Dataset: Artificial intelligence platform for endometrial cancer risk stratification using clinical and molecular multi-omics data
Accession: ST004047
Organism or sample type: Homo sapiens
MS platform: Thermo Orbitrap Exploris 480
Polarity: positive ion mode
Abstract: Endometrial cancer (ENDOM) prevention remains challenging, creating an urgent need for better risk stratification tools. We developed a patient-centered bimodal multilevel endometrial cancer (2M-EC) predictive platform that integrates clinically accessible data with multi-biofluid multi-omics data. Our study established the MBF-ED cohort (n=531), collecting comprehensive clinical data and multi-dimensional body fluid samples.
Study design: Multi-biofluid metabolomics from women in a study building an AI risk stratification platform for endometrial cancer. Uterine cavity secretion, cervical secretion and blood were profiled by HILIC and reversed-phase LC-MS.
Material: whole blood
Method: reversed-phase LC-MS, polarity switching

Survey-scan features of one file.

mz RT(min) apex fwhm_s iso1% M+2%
433.004 1.11 5.9e6 15 12 -
270.002 1.11 2.5e6 16 - -
500.985 1.11 2.4e6 19 - -
351.001 1.11 2.4e6 16 13 -
567.014 1.11 2.0e6 15 19 -
627.021 1.11 1.3e6 11 - -
516.959 1.11 1.2e6 19 - -
664.990 1.11 1.2e6 12 - -
679.014 1.11 1.1e6 8 - -
658.971 1.11 8.5e5 13 - -
598.962 1.11 7.4e5 16 - -
710.965 1.11 6.4e5 11 - -
292.876 1.11 6.4e5 14 - -
668.086 1.11 5.2e5 8 - -
550.064 1.11 4.9e5 10 - -
277.105 1.11 4.9e5 13 - -
588.941 1.11 4.7e5 8 - -
889.007 1.11 4.2e5 9 - -
736.976 1.11 4.1e5 8 - -
300.946 1.12 4.7e6 14 9 17
530.980 1.12 4.5e6 11 - -
382.949 1.12 1.4e6 15 - -
316.920 1.12 8.1e5 13 - -
394.084 1.12 7.5e5 13 - -
536.026 1.12 6.3e5 12 - -
122.964 1.12 5.7e5 9 - -
84.911 1.12 5.3e5 15 - -
813.022 1.12 5.3e5 9 - -
278.899 1.12 5.0e5 17 - -
684.059 1.12 4.8e5 9 - -
714.071 1.12 4.5e5 9 - -
358.044 1.12 4.2e5 13 - -
448.978 1.13 5.4e6 13 13 10
120.966 1.13 4.4e6 17 - -
612.983 1.13 1.6e6 10 - -
586.081 1.13 1.2e6 11 - -
138.938 1.13 1.2e6 15 - -
562.929 1.13 6.3e5 11 - -
422.075 1.13 5.9e5 15 - -
722.949 1.13 4.5e5 15 - -
